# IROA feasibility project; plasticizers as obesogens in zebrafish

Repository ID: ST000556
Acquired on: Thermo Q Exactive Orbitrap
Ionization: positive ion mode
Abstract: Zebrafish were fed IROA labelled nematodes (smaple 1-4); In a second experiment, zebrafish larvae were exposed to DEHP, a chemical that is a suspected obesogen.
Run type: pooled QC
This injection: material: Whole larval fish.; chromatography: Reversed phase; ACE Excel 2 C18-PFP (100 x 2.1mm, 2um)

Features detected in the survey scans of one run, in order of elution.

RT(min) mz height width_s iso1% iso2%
9.95 296.070 3.9e5 3 15 4
9.96 157.122 7.0e5 2 11 -
9.96 152.016 5.5e5 2 8 5
9.96 139.111 4.7e5 2 11 -
9.96 223.169 2.7e5 4 16 -
9.96 167.085 2.4e5 2 15 -
9.97 192.099 1.3e6 2 9 -
9.97 187.144 4.8e5 2 9 -
9.97 134.054 3.6e5 2 - -
9.97 146.064 2.4e5 2 - -
9.97 293.076 2.0e5 2 16 -
9.97 249.091 1.7e5 2 - -
9.97 89.507 1.6e5 2 - -
9.98 166.076 2.4e5 2 18 -
9.98 139.039 1.7e5 3 9 -
9.98 201.112 1.3e5 3 - -
9.98 153.091 1.5e5 5 - -
9.99 95.086 1.7e5 2 - -
10.00 113.096 3.0e5 2 8 -
10.00 216.159 4.2e5 2 15 -
10.00 229.143 1.2e6 2 12 -
10.00 251.124 9.9e5 2 15 -
10.00 193.122 1.8e5 2 - -
10.00 293.136 1.6e5 3 12 -
10.00 274.200 1.4e5 2 - -
10.01 211.133 6.1e5 2 12 -
10.01 362.117 5.8e5 2 20 -
10.01 111.541 3.3e5 4 - -
10.01 172.057 2.0e5 2 21 -
10.01 132.512 1.4e5 3 - -
10.01 271.153 2.5e5 2 18 -
10.01 384.099 1.9e5 2 20 18
10.01 361.106 1.7e5 3 - -
10.01 326.096 1.6e5 2 - -
10.01 151.544 1.1e6 3 15 -
10.01 119.049 7.2e5 2 9 -
10.01 223.049 6.9e5 2 26 -
10.01 140.036 5.9e5 3 - -
10.01 147.044 5.8e5 2 9 22
10.01 224.127 2.4e5 2 15 -
10.01 107.048 2.2e5 3 - -
10.01 131.031 2.2e5 3 - -
10.01 372.157 2.1e5 2 25 27
10.01 357.574 2.0e5 1 29 -
10.01 150.523 1.8e5 3 - -
10.01 320.088 1.7e5 2 24 -
10.01 248.052 1.7e5 2 - -
10.01 91.054 1.3e5 2 - -
10.02 245.045 9.8e5 2 24 -
10.02 607.224 3.1e5 2 33 -
10.02 241.142 3.1e5 5 17 -
10.02 258.169 2.1e5 3 16 -
10.02 305.044 1.9e5 3 16 -
10.02 201.054 1.9e5 2 20 -
10.02 152.561 1.9e5 3 25 -
10.02 160.550 1.8e5 2 - -
10.02 585.239 1.7e5 1 25 -
10.02 263.125 1.5e5 2 - -
10.02 601.209 1.4e5 2 37 -
10.02 141.518 1.7e5 2 - -
10.03 173.117 5.9e5 3 10 -
10.03 127.112 5.8e5 2 11 -
10.03 139.018 1.6e5 89 - -
10.03 218.567 1.3e5 2 31 -
10.04 249.109 4.0e5 2 14 -
10.04 147.062 2.7e5 3 - -
10.04 281.135 1.6e5 4 - -
10.04 213.148 1.4e5 4 18 -
10.04 209.115 4.9e5 2 12 -
10.04 230.174 2.2e5 2 13 -
10.05 169.122 5.7e5 3 10 -
10.05 89.507 1.6e5 5 - -
10.05 187.133 8.5e5 2 12 -
10.05 227.128 5.0e5 2 15 -
10.05 154.070 2.3e5 2 15 -
10.05 123.117 1.9e5 2 11 -
10.07 70.012 7.1e5 84 - -
10.07 202.144 2.7e5 2 10 -
10.07 162.076 1.8e5 2 - -
10.07 177.127 2.9e5 2 15 -
10.08 223.169 2.7e5 2 15 -
10.09 201.112 2.4e5 2 11 -
10.09 333.155 2.2e5 2 20 -
10.09 237.109 1.6e5 3 - -
10.09 137.096 1.6e5 3 - -
10.10 361.200 1.9e5 2 23 -
10.10 209.081 2.3e5 2 13 -
10.11 259.153 2.1e5 2 15 -
10.11 171.102 2.1e5 3 11 -
10.11 312.216 1.8e5 2 18 -
10.12 104.030 4.4e5 43 - -
10.12 243.158 2.7e5 3 - -
10.12 377.185 1.8e5 2 24 -
10.15 254.138 1.1e6 2 11 -
10.15 219.101 5.5e5 2 14 -
10.15 191.106 5.3e5 3 15 -
10.15 179.060 2.7e5 2 22 -
10.15 261.109 2.2e5 7 15 -
10.15 158.546 2.2e5 2 20 -
10.15 255.141 1.6e5 2 - -
10.15 286.201 1.6e5 2 15 -
10.15 162.076 1.5e5 2 - -
10.15 215.127 1.5e5 6 11 -
10.15 259.094 2.4e5 2 14 -
10.15 167.552 2.4e5 2 16 -
10.17 229.143 2.9e5 3 12 -
10.17 323.145 1.4e5 3 17 -
10.18 293.135 1.4e5 3 16 -
10.19 199.133 2.6e5 3 12 -
10.19 311.146 2.0e5 3 15 -
10.19 89.507 1.7e5 12 - -
10.19 217.144 1.4e5 2 13 -
10.19 213.146 3.0e5 3 10 -
10.19 191.164 2.7e5 3 11 -
10.21 170.575 1.3e6 2 18 -
10.21 157.086 1.1e6 2 11 1
10.21 278.197 9.0e5 2 15 -
10.21 179.580 7.9e5 2 18 -
10.21 175.096 5.0e5 2 10 -
10.21 306.227 3.0e5 2 21 -
10.21 280.143 2.2e5 2 26 -
10.21 300.216 2.0e5 2 16 -
10.21 225.147 2.0e5 2 13 -
10.21 292.212 1.8e5 2 15 -
10.21 162.586 1.5e5 2 26 -
10.22 79.018 4.7e5 24 - -
10.22 156.042 1.8e5 41 - -
10.24 229.143 4.0e5 2 11 -
10.25 82.022 1.9e5 44 - -
10.27 310.200 2.9e5 4 19 -
10.29 243.158 1.2e6 2 14 2
10.29 261.169 7.0e5 2 15 2
10.29 283.151 3.4e5 2 17 -
10.29 170.575 1.9e5 2 - -
10.29 191.088 1.7e5 2 20 -
10.29 295.151 1.5e5 4 - -
10.31 171.101 1.4e5 8 10 -
10.34 164.070 2.4e5 2 12 -
10.34 293.135 1.2e6 2 15 -
10.34 271.153 6.7e5 2 18 -
10.34 141.091 1.6e5 3 7 -
10.34 91.054 1.5e5 2 - -
10.36 243.158 8.6e5 2 14 -
10.36 261.169 5.0e5 2 13 -
10.36 283.151 3.1e5 2 12 -
10.36 432.310 1.5e5 2 32 -
10.36 170.575 1.3e5 2 18 -
10.36 332.242 2.5e5 2 19 -
10.36 308.164 1.6e5 2 - -
10.36 171.138 5.7e5 2 11 -
10.36 153.127 3.0e5 2 10 -
10.37 305.196 3.2e5 2 17 -
10.37 327.177 1.9e5 3 18 -
10.37 225.147 1.7e5 3 16 -
10.38 229.143 1.7e5 4 10 -
10.38 89.507 1.6e5 5 - -
10.38 256.189 1.4e5 2 15 -
10.39 347.169 6.1e5 2 18 3
10.39 215.127 4.1e5 2 13 -
10.39 364.197 2.6e5 2 21 -
10.39 213.575 2.1e5 2 20 -
10.39 369.152 1.7e5 2 16 -
10.39 129.091 1.8e5 2 - -
10.42 311.146 1.7e5 3 - -
10.42 291.217 1.4e5 4 16 -
10.43 257.225 4.0e5 2 21 -
10.45 140.068 1.2e6 7 6 -
10.45 157.567 8.6e5 2 14 -
10.45 189.589 3.3e5 2 19 -
10.45 148.562 3.2e5 2 - -
10.45 171.138 3.0e5 2 12 -
10.45 250.144 2.7e5 2 18 -
10.45 296.117 2.2e5 2 15 -
10.45 383.204 1.3e5 2 18 -
10.46 153.127 1.4e6 2 11 -
10.46 135.117 6.9e5 2 10 -
10.46 181.122 4.2e5 2 12 -
10.46 236.117 3.9e5 2 24 -
10.46 239.125 3.5e5 2 13 -
10.46 163.111 1.4e5 2 - -
10.46 123.080 2.9e5 3 - -
10.47 466.317 5.0e5 2 31 7
10.47 273.148 1.3e5 2 33 -
10.47 448.304 1.8e5 2 33 -
10.48 427.264 6.6e5 2 23 4
10.48 271.205 3.6e5 2 22 -
10.48 274.200 5.9e5 2 15 -
10.48 260.185 3.4e5 2 11 -
10.48 405.285 1.7e5 2 24 -
10.49 246.169 6.3e5 2 - -
10.49 211.133 1.2e6 2 14 1
10.49 175.075 6.7e5 2 16 -
10.49 163.567 1.5e5 2 21 -
10.50 79.018 4.4e5 9 - -
10.51 155.107 1.2e6 2 9 -
10.51 322.181 2.9e5 2 28 -
10.51 173.117 2.4e5 2 10 -
10.51 147.062 2.4e5 2 - -
10.51 263.126 3.2e5 4 17 -
10.52 185.153 1.3e5 2 12 -
